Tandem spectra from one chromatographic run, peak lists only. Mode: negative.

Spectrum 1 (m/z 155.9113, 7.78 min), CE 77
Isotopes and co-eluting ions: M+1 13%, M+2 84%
| m/z | rel. int. |
|---|---|
| 61.9885 | 100 |
| 155.9114 | 32 |
| 45.9935 | 2 |

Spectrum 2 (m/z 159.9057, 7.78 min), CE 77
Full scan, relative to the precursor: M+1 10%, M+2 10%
| m/z | rel. int. |
|---|---|
| 61.9885 | 100 |
| 159.9059 | 37 |
| 45.9935 | 3 |

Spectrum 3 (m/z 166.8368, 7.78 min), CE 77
| m/z | rel. int. |
|---|---|
| 166.8358 | 100 |
| 148.9737 | 11 |
| 110.8531 | 4 |

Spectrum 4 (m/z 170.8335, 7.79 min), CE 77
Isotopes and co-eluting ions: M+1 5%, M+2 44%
| m/z | rel. int. |
|---|---|
| 170.8336 | 100 |
| 67.0299 | 1 |
| 94.0016 | 1 |
| 117.0629 | 1 |

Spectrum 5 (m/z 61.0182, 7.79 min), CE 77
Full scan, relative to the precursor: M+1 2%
| m/z | rel. int. |
|---|---|
| 61.0182 | 100 |

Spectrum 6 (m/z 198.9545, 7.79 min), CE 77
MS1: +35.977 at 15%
| m/z | rel. int. |
|---|---|
| 198.9547 | 100 |
| 180.9447 | 33 |
| 163.8402 | 22 |
| 80.5788 | 12 |
| 53.7920 | 10 |
| 116.4016 | 10 |

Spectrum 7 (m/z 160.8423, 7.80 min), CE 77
| m/z | rel. int. |
|---|---|
| 160.8424 | 100 |
| 125.9758 | 1 |
| 155.9813 | 1 |
| 117.8656 | 1 |

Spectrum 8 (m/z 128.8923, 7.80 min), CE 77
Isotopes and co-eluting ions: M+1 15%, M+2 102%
| m/z | rel. int. |
|---|---|
| 128.8925 | 100 |
| 129.0387 | 3 |

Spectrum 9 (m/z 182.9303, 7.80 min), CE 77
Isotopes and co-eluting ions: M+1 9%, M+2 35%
| m/z | rel. int. |
|---|---|
| 61.9885 | 100 |
| 182.9301 | 27 |
| 172.1404 | 3 |

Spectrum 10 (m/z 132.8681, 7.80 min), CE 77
| m/z | rel. int. |
|---|---|
| 132.8683 | 100 |
| 91.1773 | 1 |
| 62.6444 | 1 |
| 104.7683 | 1 |
| 46.4268 | 1 |
| 56.4542 | 1 |
| 54.2246 | 1 |
| 65.5859 | 1 |
| 56.5964 | 1 |

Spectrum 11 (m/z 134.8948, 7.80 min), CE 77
| m/z | rel. int. |
|---|---|
| 134.8949 | 100 |
| 99.9260 | 13 |
| 92.0256 | 1 |

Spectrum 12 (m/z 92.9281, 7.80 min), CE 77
| m/z | rel. int. |
|---|---|
| 92.9282 | 100 |
| 42.0434 | 6 |
| 49.9621 | 5 |
| 71.3848 | 5 |

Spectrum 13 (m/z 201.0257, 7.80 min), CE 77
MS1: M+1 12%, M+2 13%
| m/z | rel. int. |
|---|---|
| 59.0139 | 100 |
| 98.1544 | 4 |
| 201.0266 | 4 |
| 168.0251 | 3 |

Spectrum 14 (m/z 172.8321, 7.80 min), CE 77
| m/z | rel. int. |
|---|---|
| 172.8308 | 100 |
| 154.9475 | 25 |
| 76.9702 | 7 |
| 111.0822 | 3 |
| 113.0107 | 2 |

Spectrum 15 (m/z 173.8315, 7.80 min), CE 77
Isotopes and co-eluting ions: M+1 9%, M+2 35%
| m/z | rel. int. |
|---|---|
| 173.8315 | 100 |
| 155.9476 | 55 |
| 40.4655 | 35 |
| 105.8542 | 33 |
| 60.6191 | 32 |
| 108.6428 | 31 |
| 160.3851 | 30 |

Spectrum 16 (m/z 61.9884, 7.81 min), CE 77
| m/z | rel. int. |
|---|---|
| 61.9885 | 100 |
| 45.9935 | 6 |

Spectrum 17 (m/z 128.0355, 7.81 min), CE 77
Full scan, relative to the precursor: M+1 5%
| m/z | rel. int. |
|---|---|
| 128.0356 | 100 |
| 82.0301 | 1 |

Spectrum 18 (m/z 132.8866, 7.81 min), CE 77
| m/z | rel. int. |
|---|---|
| 132.8870 | 100 |
| 81.6258 | 2 |
| 58.1913 | 2 |
| 112.4088 | 2 |
| 70.4750 | 2 |
| 68.6176 | 2 |

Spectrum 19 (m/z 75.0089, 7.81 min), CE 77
| m/z | rel. int. |
|---|---|
| 75.0090 | 100 |

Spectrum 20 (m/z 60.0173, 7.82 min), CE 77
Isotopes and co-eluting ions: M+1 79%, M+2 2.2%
| m/z | rel. int. |
|---|---|
| 60.0173 | 100 |

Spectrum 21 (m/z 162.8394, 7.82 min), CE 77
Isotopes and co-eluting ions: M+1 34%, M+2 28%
| m/z | rel. int. |
|---|---|
| 55.2431 | 100 |
| 45.8868 | 94 |
| 106.0459 | 94 |
| 46.4768 | 87 |
| 63.6026 | 83 |
| 86.3189 | 82 |

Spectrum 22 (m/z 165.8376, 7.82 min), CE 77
| m/z | rel. int. |
|---|---|
| 165.8378 | 100 |
| 79.9575 | 6 |
| 81.3891 | 5 |
| 94.3568 | 5 |
| 149.7608 | 5 |
| 49.5812 | 5 |
| 101.2413 | 5 |
| 49.4933 | 5 |
| 50.0342 | 5 |

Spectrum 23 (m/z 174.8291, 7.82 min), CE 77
| m/z | rel. int. |
|---|---|
| 174.8282 | 100 |
| 71.5420 | 6 |
| 55.4821 | 6 |
| 96.9862 | 6 |
| 105.9834 | 6 |

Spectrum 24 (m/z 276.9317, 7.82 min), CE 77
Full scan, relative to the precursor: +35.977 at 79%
| m/z | rel. int. |
|---|---|
| 258.9209 | 100 |
| 276.9324 | 63 |
| 199.8302 | 29 |
| 75.9521 | 28 |
| 50.0416 | 27 |
| 247.1314 | 26 |
| 116.0305 | 25 |

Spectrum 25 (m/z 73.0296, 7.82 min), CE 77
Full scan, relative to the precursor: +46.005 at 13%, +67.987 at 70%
| m/z | rel. int. |
|---|---|
| 73.0296 | 100 |
| 52.2701 | 6 |

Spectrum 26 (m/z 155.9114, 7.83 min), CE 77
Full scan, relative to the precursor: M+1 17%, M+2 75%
| m/z | rel. int. |
|---|---|
| 61.9885 | 100 |
| 155.9114 | 32 |
| 45.9937 | 4 |
| 87.0727 | 4 |

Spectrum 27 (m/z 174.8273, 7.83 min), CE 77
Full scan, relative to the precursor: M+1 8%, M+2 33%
| m/z | rel. int. |
|---|---|
| 174.8282 | 100 |
| 70.4480 | 7 |
| 97.2767 | 7 |
| 43.9310 | 7 |
| 94.5443 | 6 |

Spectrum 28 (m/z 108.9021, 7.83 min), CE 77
| m/z | rel. int. |
|---|---|
| 108.9026 | 100 |
| 74.0059 | 33 |
| 47.9892 | 31 |

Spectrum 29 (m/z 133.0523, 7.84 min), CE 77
| m/z | rel. int. |
|---|---|
| 133.0523 | 100 |
| 115.0042 | 12 |
| 65.9467 | 10 |

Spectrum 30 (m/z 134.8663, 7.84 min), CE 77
| m/z | rel. int. |
|---|---|
| 134.8658 | 100 |
| 99.9259 | 12 |
| 92.0259 | 4 |
| 52.9974 | 2 |

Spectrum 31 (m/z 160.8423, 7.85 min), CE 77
| m/z | rel. int. |
|---|---|
| 160.8425 | 100 |
| 119.0723 | 1 |
| 114.5559 | 1 |
| 121.5694 | 1 |
| 63.7375 | 1 |
| 68.3437 | 1 |

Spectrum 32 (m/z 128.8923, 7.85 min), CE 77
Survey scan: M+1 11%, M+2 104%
| m/z | rel. int. |
|---|---|
| 128.8924 | 100 |
| 120.1090 | 1 |
| 56.0243 | 1 |

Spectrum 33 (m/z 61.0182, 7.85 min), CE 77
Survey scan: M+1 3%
| m/z | rel. int. |
|---|---|
| 61.0182 | 100 |
| 55.7776 | 1 |

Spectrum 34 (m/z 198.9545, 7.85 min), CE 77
| m/z | rel. int. |
|---|---|
| 198.9551 | 100 |
| 180.9433 | 21 |
| 119.9569 | 12 |
| 121.6606 | 11 |

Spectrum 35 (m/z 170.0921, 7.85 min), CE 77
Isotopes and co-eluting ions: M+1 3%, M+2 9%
| m/z | rel. int. |
|---|---|
| 153.0657 | 100 |
| 72.0095 | 51 |
| 170.0939 | 39 |
| 134.8659 | 36 |
| 59.9037 | 19 |

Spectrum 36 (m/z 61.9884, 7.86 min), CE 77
| m/z | rel. int. |
|---|---|
| 61.9885 | 100 |
| 45.9935 | 6 |

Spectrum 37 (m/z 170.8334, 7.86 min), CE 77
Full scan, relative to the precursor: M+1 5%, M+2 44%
| m/z | rel. int. |
|---|---|
| 170.8336 | 100 |
| 104.2945 | 3 |
| 61.9311 | 3 |
| 83.2989 | 3 |
| 113.2027 | 3 |
| 114.3988 | 3 |

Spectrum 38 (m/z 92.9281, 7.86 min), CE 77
| m/z | rel. int. |
|---|---|
| 92.9282 | 100 |
| 52.0595 | 8 |
| 48.0611 | 7 |
| 46.1880 | 7 |
| 49.6597 | 7 |
| 73.3711 | 6 |

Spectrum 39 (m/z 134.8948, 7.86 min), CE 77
| m/z | rel. int. |
|---|---|
| 134.8949 | 100 |
| 99.9259 | 13 |
| 92.0255 | 4 |
| 65.0149 | 2 |
| 60.0749 | 2 |
| 78.0838 | 2 |

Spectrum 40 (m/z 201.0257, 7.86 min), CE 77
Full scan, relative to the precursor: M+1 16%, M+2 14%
| m/z | rel. int. |
|---|---|
| 59.0139 | 100 |
| 139.1134 | 21 |
| 165.4589 | 10 |
| 134.5020 | 10 |
| 142.6995 | 10 |
| 192.4533 | 9 |
| 48.6756 | 9 |
| 47.9764 | 8 |

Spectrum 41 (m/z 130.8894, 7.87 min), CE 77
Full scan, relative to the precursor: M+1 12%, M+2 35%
| m/z | rel. int. |
|---|---|
| 130.8895 | 100 |
| 87.0453 | 12 |
| 113.0247 | 1 |
| 42.9573 | 1 |

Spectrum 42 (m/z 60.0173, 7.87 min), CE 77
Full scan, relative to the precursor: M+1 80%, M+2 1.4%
| m/z | rel. int. |
|---|---|
| 60.0173 | 100 |

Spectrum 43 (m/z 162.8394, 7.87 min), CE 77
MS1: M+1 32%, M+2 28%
| m/z | rel. int. |
|---|---|
| 74.3344 | 100 |
| 79.9595 | 80 |
| 126.1294 | 71 |

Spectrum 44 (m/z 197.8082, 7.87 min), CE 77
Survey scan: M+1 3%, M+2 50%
| m/z | rel. int. |
|---|---|
| 162.8394 | 100 |
| 197.8080 | 43 |
| 160.8423 | 39 |

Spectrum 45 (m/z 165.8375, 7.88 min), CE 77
| m/z | rel. int. |
|---|---|
| 165.8376 | 100 |
| 79.7391 | 5 |
| 79.1802 | 5 |
| 78.8222 | 4 |

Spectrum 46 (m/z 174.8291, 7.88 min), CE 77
| m/z | rel. int. |
|---|---|
| 174.8281 | 100 |
| 76.0582 | 8 |
| 158.8889 | 7 |
| 78.9593 | 7 |

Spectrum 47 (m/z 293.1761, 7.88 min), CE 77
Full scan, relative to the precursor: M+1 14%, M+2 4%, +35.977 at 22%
| m/z | rel. int. |
|---|---|
| 221.1555 | 100 |
| 220.1472 | 58 |
| 236.1053 | 54 |
| 274.8813 | 18 |

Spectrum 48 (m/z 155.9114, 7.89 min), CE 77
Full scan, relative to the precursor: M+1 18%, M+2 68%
| m/z | rel. int. |
|---|---|
| 61.9885 | 100 |
| 155.9114 | 30 |
| 45.9935 | 4 |
| 74.0409 | 3 |

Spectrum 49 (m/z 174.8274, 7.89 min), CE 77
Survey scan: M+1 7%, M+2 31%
| m/z | rel. int. |
|---|---|
| 174.8286 | 100 |
| 94.0613 | 9 |

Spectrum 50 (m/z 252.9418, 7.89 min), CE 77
| m/z | rel. int. |
|---|---|
| 198.9550 | 100 |
| 209.1553 | 87 |
| 70.9716 | 46 |

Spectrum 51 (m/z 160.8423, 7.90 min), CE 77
| m/z | rel. int. |
|---|---|
| 160.8424 | 100 |
| 116.9269 | 1 |

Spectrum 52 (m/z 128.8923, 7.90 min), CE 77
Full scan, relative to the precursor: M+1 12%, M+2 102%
| m/z | rel. int. |
|---|---|
| 128.8924 | 100 |
| 85.0888 | 1 |

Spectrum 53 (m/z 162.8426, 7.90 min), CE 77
| m/z | rel. int. |
|---|---|
| 162.8398 | 100 |
| 118.9935 | 1 |
| 103.8539 | 1 |

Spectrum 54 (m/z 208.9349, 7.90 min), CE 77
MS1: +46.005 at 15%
| m/z | rel. int. |
|---|---|
| 67.8785 | 100 |
| 119.6296 | 92 |
| 64.9615 | 91 |
| 184.2093 | 91 |
| 63.6789 | 84 |
| 54.7860 | 82 |
| 73.6692 | 82 |
| 114.8129 | 81 |
| 129.6847 | 80 |
| 64.6930 | 80 |

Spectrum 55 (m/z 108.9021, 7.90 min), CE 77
| m/z | rel. int. |
|---|---|
| 108.9018 | 100 |
| 84.6749 | 50 |
| 52.6005 | 49 |
| 52.6594 | 48 |
| 78.2826 | 48 |
| 91.7058 | 46 |
| 51.1840 | 45 |

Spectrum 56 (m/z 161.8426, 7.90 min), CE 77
| m/z | rel. int. |
|---|---|
| 161.8427 | 100 |
| 90.9924 | 23 |
| 44.0561 | 21 |
| 42.0449 | 19 |
| 78.8920 | 19 |

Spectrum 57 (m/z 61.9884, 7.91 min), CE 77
| m/z | rel. int. |
|---|---|
| 61.9885 | 100 |
| 45.9935 | 6 |

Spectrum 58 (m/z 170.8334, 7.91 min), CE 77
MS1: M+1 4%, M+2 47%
| m/z | rel. int. |
|---|---|
| 170.8336 | 100 |
| 51.3994 | 2 |
| 41.5988 | 2 |
| 86.6779 | 2 |
| 161.0528 | 2 |
| 44.1644 | 2 |

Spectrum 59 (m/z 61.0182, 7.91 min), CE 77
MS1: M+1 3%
| m/z | rel. int. |
|---|---|
| 61.0182 | 100 |

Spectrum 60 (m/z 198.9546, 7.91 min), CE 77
| m/z | rel. int. |
|---|---|
| 198.9552 | 100 |
| 180.9449 | 23 |
| 142.9111 | 10 |
| 68.8893 | 8 |

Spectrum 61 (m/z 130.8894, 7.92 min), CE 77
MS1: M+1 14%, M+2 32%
| m/z | rel. int. |
|---|---|
| 130.8895 | 100 |
| 87.0453 | 7 |
| 113.0245 | 1 |

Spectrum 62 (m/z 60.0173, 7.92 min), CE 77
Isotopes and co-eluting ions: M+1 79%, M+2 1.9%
| m/z | rel. int. |
|---|---|
| 60.0173 | 100 |

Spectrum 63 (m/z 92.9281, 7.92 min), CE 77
| m/z | rel. int. |
|---|---|
| 92.9282 | 100 |
| 61.6762 | 3 |
| 79.3583 | 3 |

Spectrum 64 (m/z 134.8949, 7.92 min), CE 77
| m/z | rel. int. |
|---|---|
| 134.8949 | 100 |
| 99.9260 | 12 |
| 92.0257 | 3 |
| 64.9875 | 1 |

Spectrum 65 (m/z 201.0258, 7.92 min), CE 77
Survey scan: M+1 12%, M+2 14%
| m/z | rel. int. |
|---|---|
| 59.0140 | 100 |
| 139.1136 | 8 |
| 78.1092 | 5 |
| 46.8618 | 5 |
| 61.4304 | 5 |

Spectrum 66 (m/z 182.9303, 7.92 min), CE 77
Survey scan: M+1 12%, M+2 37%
| m/z | rel. int. |
|---|---|
| 61.9885 | 100 |
| 182.9307 | 22 |
| 67.9894 | 3 |
| 121.1214 | 3 |
| 47.0072 | 3 |

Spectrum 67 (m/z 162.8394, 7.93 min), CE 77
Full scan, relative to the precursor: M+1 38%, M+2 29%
| m/z | rel. int. |
|---|---|
| 162.8399 | 100 |
| 118.9922 | 1 |
| 49.0413 | 1 |
| 47.0093 | 1 |
| 120.8433 | 1 |

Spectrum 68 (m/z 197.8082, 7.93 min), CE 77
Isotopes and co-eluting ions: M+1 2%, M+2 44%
| m/z | rel. int. |
|---|---|
| 162.8394 | 100 |
| 197.8081 | 61 |
| 160.8424 | 33 |

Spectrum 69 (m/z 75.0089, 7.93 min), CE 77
| m/z | rel. int. |
|---|---|
| 75.0089 | 100 |
| 69.9101 | 4 |

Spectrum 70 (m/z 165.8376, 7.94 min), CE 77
| m/z | rel. int. |
|---|---|
| 165.8375 | 100 |
| 88.5811 | 3 |
| 65.3588 | 3 |

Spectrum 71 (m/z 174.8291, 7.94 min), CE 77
| m/z | rel. int. |
|---|---|
| 174.8282 | 100 |
| 45.0822 | 4 |
| 167.3232 | 4 |
| 80.0983 | 4 |
| 53.7892 | 4 |
| 75.7667 | 3 |
| 68.6206 | 3 |
| 64.6041 | 3 |
| 53.7266 | 3 |
| 131.0082 | 3 |

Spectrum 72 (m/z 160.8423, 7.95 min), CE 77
| m/z | rel. int. |
|---|---|
| 160.8425 | 100 |
| 116.9292 | 1 |

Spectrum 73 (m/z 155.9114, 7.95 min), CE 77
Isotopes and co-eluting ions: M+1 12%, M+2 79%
| m/z | rel. int. |
|---|---|
| 61.9885 | 100 |
| 155.9115 | 33 |
| 45.9936 | 3 |

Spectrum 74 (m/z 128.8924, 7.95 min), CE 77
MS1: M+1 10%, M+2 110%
| m/z | rel. int. |
|---|---|
| 128.8924 | 100 |
| 76.9377 | 1 |

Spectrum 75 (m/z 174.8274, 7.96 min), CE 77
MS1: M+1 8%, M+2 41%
| m/z | rel. int. |
|---|---|
| 174.8285 | 100 |
| 142.8153 | 4 |
| 47.3298 | 3 |
| 94.6512 | 3 |
| 45.4084 | 3 |

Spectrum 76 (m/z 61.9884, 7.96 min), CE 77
| m/z | rel. int. |
|---|---|
| 61.9885 | 100 |
| 45.9936 | 7 |

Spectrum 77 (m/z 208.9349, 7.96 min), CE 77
| m/z | rel. int. |
|---|---|
| 149.5439 | 100 |
| 61.9885 | 83 |
| 102.5937 | 83 |
| 125.7569 | 82 |
| 105.7195 | 81 |

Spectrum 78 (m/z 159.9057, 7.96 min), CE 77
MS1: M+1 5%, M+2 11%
| m/z | rel. int. |
|---|---|
| 61.9885 | 100 |
| 159.9058 | 34 |
| 45.9936 | 4 |

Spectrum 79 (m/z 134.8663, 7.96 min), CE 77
| m/z | rel. int. |
|---|---|
| 134.8658 | 100 |
| 99.9260 | 19 |
| 92.0259 | 3 |

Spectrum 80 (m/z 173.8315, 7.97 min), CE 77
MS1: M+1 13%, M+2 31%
| m/z | rel. int. |
|---|---|
| 173.8312 | 100 |
| 155.9467 | 23 |
| 88.8871 | 18 |
| 98.9539 | 16 |

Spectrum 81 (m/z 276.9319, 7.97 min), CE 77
| m/z | rel. int. |
|---|---|
| 258.9194 | 100 |
| 276.9323 | 68 |
| 237.2096 | 22 |
| 207.2249 | 21 |

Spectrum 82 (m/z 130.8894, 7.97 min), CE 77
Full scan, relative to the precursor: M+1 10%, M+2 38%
| m/z | rel. int. |
|---|---|
| 130.8895 | 100 |
| 87.0452 | 4 |
| 61.9883 | 1 |
| 109.0948 | 1 |

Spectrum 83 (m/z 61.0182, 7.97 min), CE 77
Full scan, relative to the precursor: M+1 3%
| m/z | rel. int. |
|---|---|
| 61.0182 | 100 |
| 54.0726 | 1 |

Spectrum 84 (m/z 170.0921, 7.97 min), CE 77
| m/z | rel. int. |
|---|---|
| 134.8656 | 100 |
| 153.0659 | 99 |
| 170.0923 | 51 |
| 72.0093 | 50 |
| 132.8683 | 35 |

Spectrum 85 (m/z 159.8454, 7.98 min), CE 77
| m/z | rel. int. |
|---|---|
| 61.9885 | 100 |
| 159.8454 | 18 |
| 63.9928 | 4 |
| 45.9935 | 3 |
| 102.1103 | 2 |
| 125.1435 | 2 |

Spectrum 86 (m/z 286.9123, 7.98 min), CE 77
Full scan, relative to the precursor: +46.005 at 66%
| m/z | rel. int. |
|---|---|
| 232.9259 | 100 |
| 214.9143 | 29 |
| 72.7764 | 21 |
| 163.5488 | 18 |
| 101.4165 | 18 |
| 136.9363 | 17 |
| 53.5725 | 16 |

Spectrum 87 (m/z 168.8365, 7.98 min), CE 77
| m/z | rel. int. |
|---|---|
| 168.8364 | 100 |
| 167.0002 | 1 |

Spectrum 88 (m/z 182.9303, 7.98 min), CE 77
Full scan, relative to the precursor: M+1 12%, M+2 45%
| m/z | rel. int. |
|---|---|
| 61.9884 | 100 |
| 182.9303 | 28 |
| 45.9935 | 3 |

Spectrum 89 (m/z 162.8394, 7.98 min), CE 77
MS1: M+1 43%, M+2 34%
| m/z | rel. int. |
|---|---|
| 154.3068 | 100 |
| 59.7747 | 96 |
| 89.0362 | 91 |
| 155.7296 | 88 |
| 67.0342 | 85 |
| 70.9000 | 85 |
| 62.7897 | 84 |

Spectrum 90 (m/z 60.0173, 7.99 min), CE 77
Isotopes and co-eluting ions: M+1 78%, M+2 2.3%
| m/z | rel. int. |
|---|---|
| 60.0173 | 100 |
| 59.0139 | 1 |

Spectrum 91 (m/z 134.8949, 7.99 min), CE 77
| m/z | rel. int. |
|---|---|
| 134.8949 | 100 |
| 99.9260 | 13 |
| 92.0258 | 2 |
| 85.9535 | 1 |

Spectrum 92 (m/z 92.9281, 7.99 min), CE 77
| m/z | rel. int. |
|---|---|
| 92.9282 | 100 |
| 73.5071 | 5 |

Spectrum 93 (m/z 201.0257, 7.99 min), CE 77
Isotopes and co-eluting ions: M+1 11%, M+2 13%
| m/z | rel. int. |
|---|---|
| 59.0139 | 100 |
| 201.0264 | 6 |
| 157.0357 | 6 |
| 163.8406 | 2 |

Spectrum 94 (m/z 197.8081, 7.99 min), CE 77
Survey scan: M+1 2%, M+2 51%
| m/z | rel. int. |
|---|---|
| 162.8393 | 100 |
| 197.8082 | 55 |
| 160.8423 | 36 |
| 61.9884 | 2 |

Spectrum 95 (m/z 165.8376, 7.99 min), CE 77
| m/z | rel. int. |
|---|---|
| 165.8376 | 100 |
| 66.5503 | 3 |
| 50.1838 | 3 |
| 49.2622 | 3 |
| 45.8346 | 3 |
| 42.6369 | 3 |
| 52.5035 | 3 |
| 86.7109 | 2 |

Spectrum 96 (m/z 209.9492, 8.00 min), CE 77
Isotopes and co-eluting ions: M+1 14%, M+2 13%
| m/z | rel. int. |
|---|---|
| 61.9885 | 100 |
| 63.9925 | 4 |

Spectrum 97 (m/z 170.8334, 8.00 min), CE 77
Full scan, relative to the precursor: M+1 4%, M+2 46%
| m/z | rel. int. |
|---|---|
| 170.8335 | 100 |
| 103.9262 | 1 |

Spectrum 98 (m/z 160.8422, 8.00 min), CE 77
| m/z | rel. int. |
|---|---|
| 160.8424 | 100 |
| 61.9886 | 2 |
| 116.9289 | 1 |
| 60.0335 | 1 |

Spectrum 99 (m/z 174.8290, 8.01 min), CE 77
| m/z | rel. int. |
|---|---|
| 174.8278 | 100 |
| 84.0377 | 2 |
| 84.9410 | 2 |

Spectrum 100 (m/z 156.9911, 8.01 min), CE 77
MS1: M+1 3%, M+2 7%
| m/z | rel. int. |
|---|---|
| 59.0139 | 100 |
| 61.9885 | 11 |
| 112.9230 | 3 |

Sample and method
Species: Escherichia coli
Instrument: Thermo Orbitrap Exploris 240
Run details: dose: 4x MIC; material: bacterial cell pellet; time: 0 h; strain: clinical isolate
Data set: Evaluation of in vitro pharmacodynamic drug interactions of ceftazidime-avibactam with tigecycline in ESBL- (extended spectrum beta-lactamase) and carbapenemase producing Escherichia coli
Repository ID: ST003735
